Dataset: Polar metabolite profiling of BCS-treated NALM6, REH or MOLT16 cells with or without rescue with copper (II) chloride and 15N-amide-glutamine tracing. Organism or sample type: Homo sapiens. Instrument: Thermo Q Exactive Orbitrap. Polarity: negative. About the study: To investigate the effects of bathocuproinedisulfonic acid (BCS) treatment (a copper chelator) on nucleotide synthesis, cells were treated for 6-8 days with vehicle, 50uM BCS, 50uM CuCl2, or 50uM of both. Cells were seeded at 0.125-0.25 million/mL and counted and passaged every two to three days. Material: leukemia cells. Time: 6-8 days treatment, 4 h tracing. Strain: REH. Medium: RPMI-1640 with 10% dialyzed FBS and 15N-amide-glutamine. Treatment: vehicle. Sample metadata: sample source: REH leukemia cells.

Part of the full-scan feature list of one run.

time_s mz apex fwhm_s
583 580.066 2.6e5 10
583 218.068 2.5e5 12
583 245.063 2.5e5 10
583 229.959 2.4e5 8
583 321.083 2.3e5 9
583 125.026 2.1e5 9
583 267.073 2.1e5 9
583 259.047 2.1e5 13
583 118.016 2.0e5 13
583 248.042 1.9e5 12
583 233.156 1.7e5 6
585 294.084 5.0e5 20
585 134.049 4.1e5 22
585 116.985 2.3e5 33
585 217.036 1.8e5 7
585 115.078 1.8e5 6
585 488.074 1.6e5 22
586 366.069 1.1e6 17
586 394.052 4.1e5 23
586 233.031 1.7e5 7
588 261.073 1.6e6 13
588 76.970 6.3e5 141
588 130.053 5.3e5 12
588 136.043 4.3e5 19
588 350.074 4.0e5 10
588 88.041 3.7e5 12
588 143.109 2.9e5 26
588 343.092 2.5e5 8
588 137.037 2.2e5 28
588 231.052 2.1e5 12
588 113.038 1.7e5 7
589 175.019 1.4e6 9
589 361.023 4.8e5 22
589 862.154 3.2e5 7
589 83.025 2.0e5 23
589 229.036 1.9e5 10
589 153.021 1.7e5 6
591 137.042 1.7e6 12
591 175.019 1.1e6 6
591 71.014 1.0e6 9
591 686.122 9.0e5 11
591 118.053 5.5e5 13
591 477.071 2.9e5 29
591 321.066 2.4e5 20
591 835.136 2.4e5 7
591 360.027 1.7e5 13
591 183.031 1.6e5 13
592 257.982 1.6e6 3
592 570.999 6.5e5 3
592 525.038 9.3e5 16
592 261.063 6.1e5 13
592 335.063 5.7e5 17
592 200.999 5.1e5 48
592 154.998 3.2e5 12
592 166.056 2.8e5 26
592 197.979 2.6e5 15
592 135.058 2.3e5 22
592 566.981 2.2e5 10
592 541.012 1.8e5 4
592 412.065 1.7e5 13
593 569.013 2.6e5 10
594 251.025 2.7e6 12
594 89.025 1.9e6 13
594 320.063 1.7e6 22
594 339.960 8.9e5 20
594 197.058 4.5e5 15
594 199.992 2.9e5 13
594 166.016 2.4e5 7
594 362.054 2.3e5 12
594 160.009 2.1e5 12
594 116.037 2.0e5 12
594 153.069 1.7e5 12
594 217.017 1.6e5 6
595 307.066 2.3e6 13
595 124.000 2.0e6 17
595 199.984 1.5e6 28
595 78.959 7.8e5 7
595 114.021 5.2e5 20
595 197.981 4.8e5 13
595 197.982 4.2e5 12
595 108.005 3.0e5 13
595 334.127 2.6e5 13
595 179.048 2.5e5 15
595 125.768 2.1e5 12
595 354.074 1.8e5 10
595 154.995 1.8e5 16
595 369.021 1.6e5 9
595 172.959 1.6e5 6
595 495.081 1.6e5 26
596 558.066 2.2e5 10
597 175.019 8.3e5 9
597 348.043 4.7e5 10
597 226.084 4.0e5 13
597 102.020 3.8e5 29
597 96.978 3.3e5 46
597 286.051 3.2e5 13
597 678.074 2.7e5 9
597 192.990 2.6e5 12
597 109.042 2.5e5 31
597 98.967 2.4e5 35
